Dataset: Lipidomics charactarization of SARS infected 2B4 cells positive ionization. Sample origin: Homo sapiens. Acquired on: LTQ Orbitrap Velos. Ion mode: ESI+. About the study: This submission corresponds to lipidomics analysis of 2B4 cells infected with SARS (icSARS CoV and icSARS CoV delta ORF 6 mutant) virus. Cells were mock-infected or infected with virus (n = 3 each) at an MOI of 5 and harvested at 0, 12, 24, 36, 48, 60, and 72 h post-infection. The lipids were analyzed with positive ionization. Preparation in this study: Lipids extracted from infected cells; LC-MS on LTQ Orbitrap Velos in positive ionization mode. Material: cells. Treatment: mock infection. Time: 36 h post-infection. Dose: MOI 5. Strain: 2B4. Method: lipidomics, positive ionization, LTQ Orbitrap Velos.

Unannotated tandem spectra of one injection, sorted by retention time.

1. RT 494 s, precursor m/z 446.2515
106.0274   5; 119.0243   100; 126.9819   4; 132.9935   10; 151.0064   26;
251.0949   9; 279.0616   26; 295.1202   7; 309.0591   7; 313.1107   4;
327.0475   18; 413.1573   16; 429.1358   24; 430.1382   9; 431.0762   22

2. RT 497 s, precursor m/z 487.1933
119.0310   100; 251.1046   4; 367.0901   4; 381.2872   4; 415.2253   5;
417.2233   4; 443.2161   5; 451.2903   5; 457.0731   5; 469.1567   43;
470.1158   10; 478.4460   7

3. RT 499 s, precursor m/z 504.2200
108.0438   100; 119.0846   39; 121.0277   16; 133.0639   9; 184.8874   9;
251.0458   38; 266.0432   19; 296.8716   10; 395.0641   23; 411.0554   17;
479.9518   13; 485.1204   17; 486.1024   51; 487.0988   17

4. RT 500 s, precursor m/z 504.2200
377.2615   8; 378.1926   7; 431.2527   12; 469.2162   10; 486.1519   14;
487.1789   100; 495.1807   6

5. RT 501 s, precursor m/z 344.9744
108.0439   28; 120.9654   20; 132.0337   11; 155.0699   17; 166.8528   11;
175.0140   14; 183.0993   15; 185.1187   12; 196.1157   10; 206.8040   10;
217.9738   12; 233.1481   10; 266.0417   16; 268.8853   13; 269.9764   11;
270.2755   16; 285.1453   14; 288.2883   100; 289.2898   18; 314.9973   12;
317.0936   28; 326.0706   68; 326.1740   14; 326.2241   17; 327.0727   83;
327.2317   24

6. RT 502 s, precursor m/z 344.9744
233.0490   5; 241.0981   9; 285.0842   11; 289.1633   10; 299.1906   8;
301.1914   5; 309.1635   6; 313.2147   5; 317.1781   5; 326.1517   12;
327.1333   100; 328.1426   15; 328.9636   11

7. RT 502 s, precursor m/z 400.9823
119.0488   1; 119.0849   18; 120.0882   12; 121.0916   1; 195.1373   2;
227.0573   1; 233.1497   3; 254.9467   2; 281.1723   1; 285.1210   1;
287.1371   2; 311.2916   1; 331.1634   2; 344.9756   1; 369.0518   12;
387.0624   13; 400.9823   100

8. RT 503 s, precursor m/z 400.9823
119.0095   68; 120.0168   46; 120.9969   6; 201.0901   7; 236.9519   6;
265.0652   35; 281.1048   8; 285.0955   5; 287.0996   8; 300.2075   8;
301.0857   5; 311.2379   11; 318.9778   82; 327.0967   6; 329.1216   8;
331.1043   14; 345.0670   42; 355.1907   9; 357.0939   8; 365.2201   15;
369.0030   85; 369.8019   5; 371.1665   11; 382.2900   16; 383.1675   100;
384.1284   21; 385.9478   28; 391.8857   5

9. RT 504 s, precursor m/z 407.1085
198.9636   24; 242.9533   61; 281.0414   7; 325.0310   100; 407.1091   58

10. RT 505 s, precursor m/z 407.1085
242.9034   7; 259.1411   7; 293.1083   6; 309.1519   5; 325.0293   100;
333.2029   7; 337.2592   11; 347.1302   7; 351.1395   14; 361.1550   12;
363.0933   11; 365.1506   6; 371.1758   10; 375.2268   5; 377.2192   7;
379.2098   7; 389.1472   91; 390.2320   20; 398.1299   16; 398.7681   7

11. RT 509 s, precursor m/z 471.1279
119.1106   7; 221.0860   4; 233.1453   3; 250.9500   5; 357.1430   4;
371.1917   15; 373.2710   3; 382.3482   4; 395.3344   4; 401.2705   17;
404.9591   3; 411.1116   12; 413.0082   6; 415.1814   8; 425.3120   6;
427.1877   6; 429.4162   4; 435.1906   7; 441.2066   33; 443.2686   6;
453.1833   75; 454.1311   32; 456.1014   4; 461.6564   5; 462.5181   14;
471.1335   100

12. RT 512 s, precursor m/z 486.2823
352.1104   4; 354.3748   5; 357.1851   5; 372.2429   14; 395.1781   5;
399.2540   29; 404.0226   5; 410.2900   4; 413.2195   14; 416.1382   5;
423.2596   6; 426.2701   4; 427.2502   4; 429.2027   8; 439.2033   4;
440.2713   8; 441.3606   5; 442.2910   8; 443.3215   5; 445.0885   5;
451.3355   12; 456.1426   8; 464.9532   5; 468.2799   100; 469.2665   75;
470.3841   6; 477.2331   23; 477.9359   10

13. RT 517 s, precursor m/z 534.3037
398.0326   4; 461.1468   4; 474.2399   4; 475.0259   5; 488.3246   5;
489.3792   9; 490.3282   6; 497.9093   5; 499.2426   23; 504.3677   4;
512.3924   5; 516.2023   64; 517.2487   100; 522.5595   6; 525.1642   17;
525.8660   16

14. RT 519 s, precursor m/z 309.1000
132.9911   37; 151.1536   7; 158.9456   27; 159.8258   4; 175.0776   5;
207.1712   4; 213.1629   5; 221.1529   4; 227.1049   5; 233.1458   9;
235.1302   12; 239.1064   11; 249.1897   11; 251.3037   9; 253.1061   18;
263.1258   20; 267.1375   6; 273.1288   10; 277.3001   5; 279.1731   8;
281.1690   16; 291.1643   100; 292.1011   7

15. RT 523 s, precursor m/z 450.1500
387.2305   6; 393.0770   26; 394.0714   100; 395.0963   12; 415.2013   6;
432.2066   19; 433.1762   42; 441.3801   4

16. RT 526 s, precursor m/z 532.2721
303.1944   4; 413.0962   6; 441.1425   30; 453.1568   9; 459.1466   15;
471.2787   4; 497.1871   100; 504.0510   5; 514.2394   17; 515.1929   100

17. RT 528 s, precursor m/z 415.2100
119.0371   100; 126.9895   8; 132.9674   5; 277.0541   7; 295.0486   27;
397.1666   16; 398.1061   6

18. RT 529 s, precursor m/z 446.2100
335.1230   9; 411.1585   28; 428.2564   35; 429.1754   100; 430.0817   52;
437.4811   5

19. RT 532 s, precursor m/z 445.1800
119.0873   10; 132.9955   4; 279.1840   15; 295.1119   6; 297.0878   18;
311.1474   4; 341.0563   5; 389.1900   5; 399.2265   4; 409.2693   4;
426.3108   6; 427.1915   45; 428.2228   22; 429.0874   100; 436.8709   4

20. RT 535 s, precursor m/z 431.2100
119.0170   64; 120.0041   6; 132.9899   7; 135.0012   19; 158.9276   9;
223.0947   11; 251.1072   20; 267.0873   12; 279.0630   12; 280.0631   9;
281.0510   14; 293.0190   5; 295.0470   4; 297.0926   4; 311.1137   16;
318.9013   22; 320.0972   8; 320.8790   36; 342.9786   9; 395.1363   5;
401.2066   8; 413.1670   100; 414.0816   6

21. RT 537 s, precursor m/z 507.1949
427.1451   28; 472.1406   11; 489.3368   13; 490.1454   100; 490.7798   5

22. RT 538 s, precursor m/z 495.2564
221.0503   19; 277.1245   5; 327.0941   20; 347.1815   6; 377.1914   7;
395.2047   71; 439.1459   6; 453.7318   7; 465.2186   4; 477.2064   100;
478.0887   20

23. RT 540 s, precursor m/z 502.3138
361.2266   43; 409.0345   6; 415.1709   7; 417.1406   6; 426.1529   8;
429.2102   11; 439.2213   5; 441.2615   4; 442.2428   6; 446.1310   6;
458.2419   10; 459.2571   6; 466.2814   5; 467.2187   17; 471.4515   5;
472.2980   9; 474.2460   5; 484.1503   77; 485.2570   100; 493.1164   12;
493.7393   14

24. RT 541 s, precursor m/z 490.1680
119.0454   73; 133.0583   17; 135.0463   7; 149.0567   8; 205.1040   5;
246.1136   8; 265.0881   10; 279.1919   10; 295.0570   7; 299.1064   7;
340.0832   17; 396.1378   25; 409.2095   5; 413.1444   18; 414.1755   8;
416.2592   8; 427.1693   26; 431.2537   9; 434.1944   6; 444.1574   35;
446.1440   6; 454.2671   5; 455.2732   27; 460.1970   6; 472.1844   100;
473.3026   58; 481.1537   15; 481.9022   9

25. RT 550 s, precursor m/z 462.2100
418.2178   4; 427.2211   9; 444.1341   27; 445.1490   100

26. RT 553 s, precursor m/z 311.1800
128.9886   5; 146.9657   6; 209.0833   19; 255.0604   9; 265.1476   10;
275.1981   5; 279.1645   6; 293.1233   100; 294.2075   6

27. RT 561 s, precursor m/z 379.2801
233.1075   5; 265.1408   100; 303.1845   13; 309.1362   58; 333.1929   20;
343.1264   6; 349.2231   8; 351.1765   6; 361.1523   38; 362.1214   15

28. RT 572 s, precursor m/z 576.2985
237.1317   8; 265.2732   12; 313.2055   6; 319.2255   8; 435.2979   5;
447.1451   6; 485.2431   5; 503.2223   6; 515.2217   7; 520.2911   5;
523.2067   5; 532.1603   5; 533.2463   5; 540.4704   11; 541.3226   71;
546.2222   8; 558.2529   76; 559.2142   100; 567.4600   7

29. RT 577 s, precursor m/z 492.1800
119.1161   4; 135.0809   4; 196.1103   4; 214.0992   5; 235.1042   6;
254.1928   6; 279.1444   11; 297.1107   9; 298.2326   14; 342.1087   5;
358.1584   11; 398.1743   6; 415.1763   21; 429.1356   8; 432.2520   10;
436.2003   13; 446.1876   23; 448.2020   6; 456.3065   5; 457.2513   26;
462.2922   5; 464.2652   6; 473.4554   8; 474.2859   97; 475.2542   100;
476.0002   11; 483.2481   18; 483.8697   12

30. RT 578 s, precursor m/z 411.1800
111.0088   11; 133.0223   100; 237.0903   9; 243.0832   61; 261.0788   26;
265.1034   12; 267.1460   5; 277.1151   7; 293.1312   13; 305.0894   8;
317.0752   11; 337.2274   4; 355.1374   16; 365.1901   5; 383.2300   6;
393.1858   63; 394.2293   7

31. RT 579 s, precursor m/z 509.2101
381.2345   9; 409.2441   5; 410.2506   5; 424.1734   21; 433.2663   4;
449.2109   5; 453.1750   48; 463.2175   8; 465.2089   10; 473.2401   7;
474.2216   27; 481.2206   17; 490.3269   5; 491.2539   78; 492.2125   100;
500.6719   8

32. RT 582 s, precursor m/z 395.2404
83.0302   4; 85.0121   5; 201.0084   14; 203.0573   6; 221.0616   100;
277.1155   35; 295.1457   9; 339.1478   39; 347.1906   10; 377.1777   25

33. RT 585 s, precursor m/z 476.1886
119.0272   100; 133.0696   8; 135.0952   5; 180.0002   10; 223.1390   9;
249.1266   5; 251.1012   27; 267.0690   16; 279.0585   17; 295.1376   4;
297.0180   10; 338.0916   7; 339.1867   4; 356.0607   20; 382.1599   5;
395.2273   4; 399.1447   24; 400.1461   4; 412.2105   4; 413.1646   28;
419.1869   8; 420.2084   35; 430.1718   86; 441.2449   12; 458.1960   34;
459.2003   61

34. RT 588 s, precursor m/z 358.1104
149.0215   17; 166.9902   6; 191.0719   43; 194.0638   4; 211.0656   5;
213.0807   9; 247.0750   4; 269.1783   8; 277.0722   9; 282.1116   5;
294.1065   9; 295.1112   34; 296.2725   4; 312.1100   62; 322.1599   6;
323.1500   10; 339.2171   5; 340.1242   100; 341.1073   44; 342.0019   7

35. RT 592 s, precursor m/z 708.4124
673.3586   100; 690.3073   10; 691.3302   14; 708.4022   6

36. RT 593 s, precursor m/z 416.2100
119.0316   100; 120.0198   44; 126.9942   9; 133.0052   5; 277.0816   6;
278.0572   6; 295.0889   18; 296.0750   16

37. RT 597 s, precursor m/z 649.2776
339.2549   11; 355.0971   7; 420.0504   18; 464.4437   12; 512.1628   47;
514.3139   43; 530.2054   85; 531.3633   7; 532.2693   30; 543.2058   8;
555.2996   7; 557.5923   8; 558.2211   93; 559.2885   6; 568.3255   7;
576.1524   98; 588.3282   20; 589.4576   9; 593.3277   9; 605.4095   10;
613.3112   15; 614.2961   79; 619.4281   12; 621.3151   6; 630.6043   17;
631.3566   77; 632.3005   100; 632.9472   7

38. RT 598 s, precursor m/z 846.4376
295.0245   5; 415.1982   100; 431.2442   6; 432.1743   39; 460.0485   4;
507.4251   6; 548.9526   5; 564.6835   6; 571.8271   5; 577.1769   5;
596.3641   5; 661.6606   40; 667.5079   7; 727.5671   9; 759.8640   5;
775.5958   7; 793.6504   7; 802.4253   5; 819.4230   8; 828.1571   32;
829.1153   15

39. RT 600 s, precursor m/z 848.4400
291.1798   9; 354.3950   8; 366.2215   8; 415.3224   8; 416.1678   13;
417.2922   22; 562.5999   8; 611.3630   7; 619.2739   13; 649.5938   81;
663.0513   13; 663.6791   42; 698.8736   8; 709.8703   13; 715.4289   11;
725.3466   10; 732.6334   10; 742.2189   9; 744.3400   8; 747.4599   29;
785.4269   15; 793.4333   10; 802.4012   10; 805.4608   8; 813.3992   46;
829.6756   29; 830.5098   100; 831.4537   76

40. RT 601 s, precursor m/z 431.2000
119.0197   38; 135.0170   100; 279.0518   17; 281.0911   6; 297.0788   74;
413.1344   31; 414.1882   7

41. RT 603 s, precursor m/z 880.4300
450.1471   34; 665.3005   100; 695.6807   11; 785.9398   5; 793.4787   13;
827.4362   8; 836.3753   6; 845.4111   33; 862.4381   24; 863.4145   26

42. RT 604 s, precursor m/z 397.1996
119.0500   100; 263.0863   16; 277.0821   5; 379.1708   11

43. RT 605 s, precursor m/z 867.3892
437.1799   100; 453.1428   38; 585.5523   12; 607.5648   12; 682.5883   7;
832.4292   4; 849.3341   30; 850.4203   12

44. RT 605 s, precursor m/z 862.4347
432.1728   12; 552.4154   7; 602.3903   8; 651.5925   19; 659.6338   13;
677.5612   83; 695.3682   17; 711.4763   9; 721.4927   11; 761.1718   7;
762.1700   5; 768.3747   8; 769.4417   9; 775.4021   10; 776.1324   6;
785.0690   7; 791.3364   8; 799.2719   11; 802.6083   8; 806.4565   7;
816.3106   9; 818.5253   29; 819.5662   12; 820.2885   7; 821.3969   8;
827.3643   100; 844.3098   95; 845.3594   52

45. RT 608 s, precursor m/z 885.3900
128.0452   5; 267.9339   5; 283.0173   100; 297.1136   4; 308.2709   5;
453.1855   11; 454.1888   19; 455.1903   11; 590.2753   4; 603.5285   12;
885.3851   5

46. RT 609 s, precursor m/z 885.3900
282.9624   14; 453.1667   69; 454.1525   100; 455.1674   69; 603.4874   7;
625.5087   33; 867.4803   9; 868.3405   5

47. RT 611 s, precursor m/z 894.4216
315.8701   5; 447.2518   7; 579.1224   9; 580.2798   8; 611.5603   12;
612.5279   38; 614.3431   7; 633.6252   6; 634.5233   18; 709.5326   12;
725.2902   9; 743.4868   6; 760.1746   30; 780.8435   8; 800.3112   9;
807.4938   12; 809.3123   13; 821.5028   5; 838.4732   6; 841.2919   8;
848.2323   10; 859.3469   66; 861.9394   6; 863.9435   7; 866.2000   5;
876.4392   100; 877.4174   57; 878.3069   9

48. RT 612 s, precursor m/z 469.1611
133.0643   100; 151.0748   4; 169.0465   7; 279.1217   5; 297.1320   4;
319.1139   92; 321.1293   9

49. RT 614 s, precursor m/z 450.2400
380.1976   4; 383.2128   11; 394.0973   11; 415.2065   7; 431.3073   4;
432.3811   31; 433.2078   100

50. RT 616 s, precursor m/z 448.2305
393.0556   24; 431.2328   18; 432.1750   100

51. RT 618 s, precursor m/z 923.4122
287.0112   8; 339.2463   7; 341.2799   7; 395.0832   7; 467.3561   9;
627.4652   15; 641.9106   13; 663.5573   100; 681.6317   9; 702.4148   6;
711.2622   6; 738.8173   8; 773.2215   10; 775.3316   16; 787.5001   6;
789.3200   13; 804.0318   6; 811.4331   11; 821.3299   8; 853.2776   12;
867.4297   9; 877.3636   7; 887.6176   18; 888.4597   16; 895.5513   7;
905.4375   31; 906.4721   29; 918.1074   9
